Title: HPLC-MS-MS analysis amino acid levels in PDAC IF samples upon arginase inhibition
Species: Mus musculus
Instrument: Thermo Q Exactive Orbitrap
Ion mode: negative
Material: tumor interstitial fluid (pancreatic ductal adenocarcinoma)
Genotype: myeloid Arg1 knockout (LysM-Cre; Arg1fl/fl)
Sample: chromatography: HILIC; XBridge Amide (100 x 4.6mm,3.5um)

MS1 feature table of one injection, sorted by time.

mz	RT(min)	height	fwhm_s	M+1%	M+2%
207.0509	8.37	1.8e5	26	-	-
321.0804	8.37	1.7e5	14	-	-
238.9936	8.37	1.1e5	13	-	-
191.0562	8.37	6.7e4	16	-	-
245.1141	8.37	6.4e4	10	-	-
158.9950	8.37	5.3e4	23	-	-
269.2118	8.37	4.6e4	39	-	-
417.0255	8.37	3.1e4	13	-	-
221.0665	8.39	1.7e5	17	-	-
238.0932	8.39	1.1e5	14	-	-
159.0774	8.39	6.0e4	13	-	-
223.9969	8.39	4.9e4	20	-	-
144.9735	8.39	3.9e4	10	-	-
145.0869	8.39	3.5e4	10	-	-
217.0118	8.39	3.4e4	19	-	-
127.0013	8.42	6.4e5	20	-	-
297.0826	8.42	5.9e5	10	-	-
308.0987	8.42	4.3e5	12	16	-
375.1147	8.42	4.3e5	9	14	-
116.9725	8.42	3.8e5	29	-	-
132.9464	8.42	2.7e5	20	-	-
89.0342	8.42	2.2e5	13	-	-
89.2006	8.42	2.2e5	4	-	-
117.1520	8.42	1.9e5	13	-	-
117.0338	8.42	1.7e5	12	-	-
146.9826	8.42	5.8e4	26	-	-
100.0038	8.42	4.6e4	13	-	-
227.0046	8.42	3.9e4	22	-	-
185.0820	8.42	3.1e4	27	-	-
89.0471	8.44	3.8e5	23	-	-
257.0431	8.44	1.6e5	17	-	-
199.0222	8.44	1.4e5	9	-	-
288.0756	8.44	1.3e5	13	-	-
143.0211	8.44	1.0e5	17	-	-
141.0112	8.44	8.0e4	12	-	-
141.0227	8.44	7.9e4	27	-	-
282.2518	8.44	6.1e4	23	-	-
149.9945	8.44	5.6e4	33	-	-
236.9782	8.44	5.0e4	6	-	-
110.8990	8.44	4.6e4	10	-	-
429.1264	8.44	4.4e4	10	-	-
116.0255	8.44	3.7e4	9	-	-
151.0401	8.44	2.9e4	12	-	-
143.0717	8.46	1.1e5	90	-	-
268.1036	8.46	8.9e4	15	-	-
387.0784	8.46	7.4e4	10	-	-
214.9967	8.46	6.8e4	19	-	-
108.9018	8.46	5.9e4	20	-	-
195.0872	8.46	5.9e4	46	-	-
293.0279	8.46	4.9e4	7	-	-
149.0608	8.46	4.6e4	12	-	-
174.9780	8.46	4.3e4	6	-	-
92.0252	8.46	4.3e4	36	-	-
140.9717	8.46	3.1e4	9	-	-
141.0622	8.46	3.0e4	9	-	-
80.9751	8.46	2.7e4	7	-	-
309.0463	8.49	3.1e5	12	-	-
116.8859	8.49	1.7e5	10	-	-
125.0010	8.49	1.6e5	19	-	-
132.8678	8.49	1.1e5	12	-	-
63.9623	8.49	1.0e5	12	-	-
291.0356	8.49	9.0e4	10	-	-
195.1229	8.49	7.4e4	13	-	-
141.0125	8.49	7.0e4	12	-	-
134.8652	8.49	5.2e4	14	-	-
145.0617	8.49	4.9e4	13	-	-
180.0878	8.49	4.7e4	17	-	-
110.0083	8.49	4.4e4	13	-	-
73.0127	8.49	3.3e4	10	-	-
190.0160	8.49	3.2e4	10	-	-
112.0516	8.51	3.9e5	34	-	-
116.9849	8.51	3.3e5	7	-	-
117.0550	8.51	2.3e5	15	-	-
117.0274	8.51	1.2e5	13	-	-
100.0120	8.51	6.6e4	16	-	-
116.4313	8.51	6.2e4	13	-	-
147.0344	8.51	5.1e4	10	-	-
112.9224	8.51	4.1e4	13	-	-
357.1039	8.51	3.6e4	10	-	-
117.0159	8.54	6.6e5	4	-	-
173.0929	8.54	2.9e5	15	-	-
117.2838	8.54	1.8e5	12	-	-
116.7546	8.54	1.3e5	13	-	-
134.8946	8.54	8.7e4	14	-	-
117.6118	8.54	7.6e4	7	-	-
136.9912	8.54	7.6e4	30	-	-
174.0487	8.54	4.8e4	9	-	-
195.0208	8.54	4.2e4	16	-	-
246.0295	8.54	3.8e4	10	-	-
146.0822	8.56	5.2e5	13	9	-
96.9695	8.56	2.0e5	12	-	-
88.0181	8.56	1.8e5	13	-	-
89.0344	8.56	1.5e5	12	-	-
89.0365	8.56	1.3e5	12	-	-
310.1257	8.56	1.3e5	10	-	-
88.0638	8.56	7.6e4	12	-	-
206.1031	8.56	7.0e4	12	-	-
310.1143	8.56	4.6e4	7	-	-
190.0245	8.56	4.4e4	9	-	-
198.0715	8.56	3.6e4	9	-	-
310.0502	8.56	3.6e4	12	-	-
170.0434	8.59	4.7e5	13	-	-
186.0173	8.59	3.4e5	10	-	-
228.0391	8.59	3.0e5	11	-	-
89.2008	8.59	2.6e5	6	-	-
177.0405	8.59	2.1e5	24	-	-
291.1672	8.59	1.8e5	7	-	-
117.0557	8.59	1.6e5	19	-	-
88.2140	8.59	1.5e5	7	-	-
283.1133	8.59	1.5e5	7	-	-
188.0205	8.59	1.2e5	10	-	-
196.0744	8.59	1.2e5	12	-	-
89.0531	8.59	1.1e5	16	-	-
253.0499	8.59	1.1e5	10	-	-
87.8686	8.59	9.4e4	11	-	-
365.1358	8.59	9.2e4	12	-	-
184.0284	8.59	8.0e4	9	-	-
88.0451	8.59	7.9e4	16	-	-
257.0658	8.59	7.5e4	6	-	-
88.0459	8.59	7.2e4	9	-	-
249.1455	8.59	7.2e4	7	-	-
203.9945	8.59	6.7e4	10	-	-
195.6218	8.59	6.5e4	13	-	-
169.8773	8.59	6.5e4	7	-	-
130.9572	8.59	6.3e4	30	-	-
168.0360	8.59	6.1e4	10	-	-
98.9666	8.59	4.9e4	19	-	-
88.0341	8.59	4.4e4	9	-	-
161.0091	8.59	3.5e4	9	-	-
116.9286	8.59	3.3e4	9	-	-
180.0376	8.59	3.3e4	13	-	-
185.0932	8.59	3.0e4	10	-	-
212.0652	8.61	3.9e5	10	-	-
298.1143	8.61	3.8e5	7	-	-
261.1313	8.61	2.1e5	9	-	-
303.1249	8.61	1.8e5	6	-	-
166.0388	8.61	1.7e5	10	-	-
166.0145	8.61	1.6e5	11	-	-
299.0874	8.61	1.5e5	7	-	-
122.0248	8.61	1.3e5	23	-	-
131.0592	8.61	1.3e5	10	-	-
167.8775	8.61	7.2e4	34	-	-
271.1023	8.61	5.9e4	7	-	-
307.0791	8.61	4.5e4	7	-	-
120.0204	8.61	3.0e4	11	-	-
89.0373	8.64	1.7e5	13	-	-
131.0461	8.64	1.3e5	10	-	-
125.0657	8.64	7.4e4	13	-	-
91.0442	8.64	7.0e4	16	-	-
249.1202	8.64	4.5e4	7	-	-
287.0759	8.64	4.4e4	6	-	-
72.0091	8.66	2.2e5	19	-	-
132.9940	8.66	1.3e5	20	-	-
75.0129	8.66	7.7e4	7	-	-
118.0158	8.66	6.2e4	13	-	-
160.0251	8.66	5.5e4	11	-	-
60.0198	8.66	5.4e4	11	-	-
345.1435	8.68	2.8e5	10	-	-
306.0765	8.68	2.4e5	14	-	-
200.0540	8.68	1.3e5	13	-	-
88.0498	8.68	7.3e4	13	-	-
321.0493	8.68	6.4e4	11	-	-
132.9803	8.68	6.2e4	10	-	-
221.0384	8.68	4.3e4	7	-	-
112.0404	8.70	1.0e5	104	-	-
316.1350	8.70	9.2e4	9	-	-
89.0313	8.70	8.9e4	47	-	-
119.0481	8.70	6.7e4	16	-	-
315.0715	8.70	4.7e4	7	-	-
375.1541	8.73	6.0e5	10	12	-
346.1275	8.73	4.4e5	13	12	-
122.0581	8.73	3.2e5	16	-	-
380.1646	8.73	2.9e5	10	-	-
281.2484	8.73	2.9e5	95	-	-
414.0940	8.73	1.9e5	10	-	-
89.0154	8.73	1.9e5	44	-	-
122.0645	8.73	8.3e4	14	-	-
216.0277	8.73	7.8e4	16	-	-
149.0534	8.73	6.9e4	9	-	-
425.1306	8.73	6.3e4	10	-	-
239.0341	8.73	5.9e4	11	-	-
79.0311	8.73	5.1e4	10	-	-
229.0827	8.73	4.6e4	8	-	-
146.0389	8.75	6.2e5	10	-	-
164.0387	8.75	3.4e5	13	-	-
146.0250	8.75	2.1e5	14	-	-
244.0227	8.75	1.6e5	13	-	-
398.1202	8.75	1.4e5	16	-	-
390.1173	8.75	1.2e5	13	-	-
132.6962	8.75	1.1e5	7	-	-
260.0581	8.75	8.1e4	13	-	-
133.7301	8.75	8.0e4	9	-	-
171.0776	8.75	6.8e4	26	-	-
204.0044	8.75	6.7e4	13	-	-
89.4164	8.75	4.9e4	9	-	-
189.0881	8.75	4.7e4	11	-	-
123.0242	8.75	4.1e4	11	-	-
147.0431	8.78	5.3e5	11	-	-
72.9932	8.78	5.0e5	23	-	-
151.0563	8.78	3.1e5	11	-	-
168.0278	8.78	2.9e5	11	-	-
170.0525	8.78	2.8e5	16	-	-
409.1629	8.78	2.7e5	9	-	-
89.0481	8.78	2.1e5	10	-	-
331.0551	8.78	1.9e5	11	-	-
133.3344	8.78	1.8e5	11	-	-
107.0664	8.78	1.7e5	10	-	-
89.1127	8.78	1.6e5	43	-	-
118.0542	8.78	1.2e5	103	-	-
132.3010	8.78	1.1e5	9	-	-
441.1051	8.78	1.0e5	10	-	-
89.0387	8.78	1.0e5	9	-	-
113.0550	8.78	9.9e4	39	-	-
146.4140	8.78	9.4e4	11	-	-
100.0403	8.78	5.6e4	31	-	-
299.1017	8.78	5.3e4	9	-	-
156.0050	8.78	4.7e4	11	-	-
303.0601	8.78	4.4e4	7	-	-
157.1233	8.78	3.9e4	33	-	-
87.0090	8.80	7.1e5	36	-	-
132.9722	8.80	6.3e5	14	-	-
134.0491	8.80	3.2e5	11	-	-
228.0489	8.80	2.9e5	11	-	-
315.0809	8.80	2.6e5	9	20	-
115.0400	8.80	2.1e5	14	-	-
184.0016	8.80	1.4e5	13	-	-
274.0249	8.80	8.7e4	16	-	-
145.6779	8.80	6.9e4	11	-	-
60.0199	8.80	5.6e4	17	-	-
373.1497	8.80	5.5e4	10	-	-
129.0323	8.80	4.3e4	10	-	-
329.0727	8.80	4.1e4	14	-	-
116.0465	8.82	6.9e5	13	-	-
275.0213	8.82	3.7e5	13	14	-
133.0054	8.82	3.4e5	17	-	-
331.1277	8.82	2.4e5	10	-	-
133.0239	8.82	2.3e5	14	-	-
133.7318	8.82	2.2e5	14	-	-
132.3024	8.82	2.1e5	13	-	-
308.9919	8.82	1.8e5	11	-	-
146.8718	8.82	1.3e5	8	-	-
145.2267	8.82	1.2e5	10	-	-
133.0421	8.82	1.0e5	9	-	-
115.0002	8.82	9.7e4	11	-	-
133.0361	8.82	8.6e4	11	-	-
89.4174	8.82	8.5e4	20	-	-
132.9891	8.82	8.0e4	20	-	-
132.9735	8.85	5.6e5	13	-	-
389.1332	8.85	4.0e5	9	-	-
402.1651	8.85	3.6e5	10	-	-
89.0437	8.85	2.2e5	10	-	-
135.0313	8.85	2.1e5	37	-	-
337.0582	8.85	1.5e5	13	-	-
75.0219	8.85	1.0e5	17	-	-
301.0654	8.85	8.5e4	7	-	-
187.0976	8.85	7.7e4	17	-	-
138.0933	8.85	6.9e4	44	-	-
217.0830	8.85	5.1e4	11	-	-
227.2015	8.85	4.8e4	52	-	-
143.0542	8.85	4.3e4	29	-	-
121.0314	8.85	4.1e4	20	-	-
330.0611	8.85	4.0e4	16	-	-
336.0623	8.85	4.0e4	7	-	-
132.6938	8.87	2.1e5	11	-	-
132.9978	8.87	1.9e5	23	-	-
471.1515	8.87	1.8e5	9	-	-
361.1019	8.87	1.1e5	9	-	-
314.0970	8.87	9.9e4	6	-	-
253.2172	8.87	9.8e4	29	-	-
136.0219	8.87	9.2e4	20	-	-
117.0079	8.87	8.8e4	23	-	-
317.0393	8.87	8.2e4	9	-	-
330.0709	8.87	7.4e4	6	-	-
82.0301	8.87	7.2e4	25	-	-
125.9002	8.87	6.6e4	37	-	-
394.1436	8.87	6.3e4	6	-	-
128.0741	8.87	4.3e4	11	-	-
133.0552	8.89	5.8e5	18	-	-
236.9878	8.89	2.0e5	14	-	-
133.0256	8.89	1.9e5	23	-	-
156.0278	8.89	1.9e5	13	-	-
132.0711	8.89	1.6e5	9	-	-
158.9119	8.89	1.3e5	50	-	-
297.2435	8.89	6.6e4	76	-	-
269.2119	8.89	5.9e4	20	-	-
118.9987	8.89	4.4e4	10	-	-
259.0416	8.89	3.5e4	9	-	-
175.0360	8.92	6.1e5	10	-	-
209.0302	8.92	2.7e5	19	-	-
227.0648	8.92	2.3e5	13	-	-
134.8946	8.92	1.8e5	11	-	-
110.9852	8.92	1.6e5	16	-	-
347.0862	8.92	9.7e4	10	-	-
279.0348	8.92	9.2e4	13	-	-
360.1181	8.92	8.0e4	9	-	-
235.9915	8.92	6.6e4	19	-	-
116.9286	8.92	5.3e4	16	-	-
119.0304	8.92	4.6e4	10	-	-
84.0458	8.92	4.5e4	14	-	-
348.0608	8.92	4.3e4	13	-	-
125.0356	8.94	3.3e5	14	-	-
429.1046	8.94	1.8e5	10	-	-
133.0269	8.94	1.4e5	13	-	-
385.0423	8.94	9.2e4	9	-	-
287.0495	8.94	9.1e4	7	-	-
291.1311	8.94	8.3e4	9	-	-
74.0080	8.94	7.6e4	10	-	-
229.9985	8.94	4.6e4	7	-	-
78.9581	8.94	4.4e4	19	-	-
109.0407	8.97	5.3e5	14	-	-
136.0371	8.97	2.9e5	11	-	-
146.0585	8.97	2.5e5	16	-	-
89.2003	8.97	2.2e5	6	-	-
88.8488	8.97	1.3e5	17	-	-
132.3478	8.97	1.2e5	6	-	-
78.9590	8.97	1.2e5	11	-	-
140.0119	8.97	8.7e4	11	-	-
139.0446	8.97	8.0e4	10	-	-
296.0514	8.97	8.0e4	10	-	-
166.0228	8.97	6.4e4	14	-	-
136.0433	8.97	6.4e4	9	-	-
369.0683	8.97	6.2e4	9	-	-
140.9863	8.97	5.5e4	11	-	-
329.0870	8.97	5.3e4	6	-	-
136.8914	8.97	5.2e4	9	-	-
152.9958	8.97	4.8e4	17	-	-
97.0406	8.97	4.8e4	10	-	-
313.1128	8.97	4.1e4	7	-	-
173.0046	8.97	3.8e4	7	-	-
258.0381	8.99	3.4e5	11	-	-
243.0387	8.99	1.7e5	25	-	-
312.1429	8.99	8.9e4	7	-	-
246.0424	8.99	6.9e4	7	-	-
94.9806	8.99	6.6e4	70	-	-
181.0386	8.99	6.1e4	13	-	-
185.0820	8.99	3.9e4	10	-	-
115.0400	9.02	2.0e5	29	-	-
88.9883	9.02	1.9e5	13	-	-
256.2362	9.02	1.8e5	115	-	-
145.0145	9.02	1.5e5	19	-	-
386.0626	9.02	9.9e4	9	-	-
312.0256	9.02	9.9e4	14	-	-
304.0441	9.02	6.8e4	6	-	-
157.0615	9.02	5.9e4	20	-	-
247.0934	9.02	5.1e4	6	-	-
230.0071	9.02	4.9e4	10	-	-
213.0491	9.02	4.4e4	15	-	-
149.0607	9.02	3.6e4	17	-	-
94.9906	9.02	3.2e4	19	-	-
238.8916	9.04	5.1e5	10	-	-
165.0193	9.04	4.2e5	20	-	-
394.1613	9.04	3.5e5	7	-	-
114.0197	9.04	3.4e5	20	12	-
325.1744	9.04	2.0e5	10	-	-
289.0675	9.04	1.4e5	9	-	-
189.0404	9.04	1.2e5	9	-	-
156.0013	9.04	9.1e4	69	-	-
98.9666	9.04	6.6e4	14	-	-
169.8774	9.04	5.5e4	17	-	-
132.8677	9.04	4.5e4	25	-	-
242.1007	9.04	4.5e4	6	-	-
363.1304	9.04	3.7e4	9	-	-
105.0322	9.04	2.6e4	12	-	-
175.0248	9.06	5.1e5	7	-	-
215.0818	9.06	4.7e5	10	-	-
203.0673	9.06	2.8e5	12	-	-
89.2014	9.06	1.7e5	7	-	-
179.1118	9.06	1.6e5	12	-	-
349.1034	9.06	1.2e5	9	-	-
218.1395	9.06	1.1e5	13	-	-
95.0250	9.06	9.0e4	25	-	-
89.0356	9.06	8.7e4	10	-	-
210.0651	9.06	7.8e4	6	-	-
179.1162	9.06	7.4e4	9	-	-
191.0561	9.06	5.6e4	32	-	-
256.0913	9.06	5.0e4	10	-	-
285.2706	9.06	2.5e4	16	-	-
78.9593	9.08	2.0e5	10	-	-
261.1080	9.08	1.9e5	13	-	-
351.1190	9.08	1.6e5	9	-	-
217.0787	9.08	1.5e5	9	-	-
162.0790	9.08	1.0e5	7	-	-
132.0426	9.08	6.6e4	16	-	-
389.0752	9.08	5.3e4	7	-	-
156.0049	9.08	5.0e4	23	-	-
218.0062	9.08	4.8e4	19	-	-
113.0356	9.11	6.3e5	12	-	-
135.0959	9.11	4.5e5	12	-	-
89.0221	9.11	4.4e5	22	-	-
180.1023	9.11	3.6e5	12	-	-
226.9962	9.11	2.7e5	14	-	-
89.0022	9.11	2.6e5	32	-	-
354.2011	9.11	2.0e5	9	-	-
343.1861	9.11	1.8e5	7	-	-
107.0390	9.11	1.6e5	12	-	-
296.0380	9.11	1.5e5	10	-	-
334.1747	9.11	1.4e5	7	-	-
142.9987	9.11	1.4e5	7	-	-
322.0448	9.11	1.4e5	12	-	-
311.1588	9.11	1.3e5	9	-	-
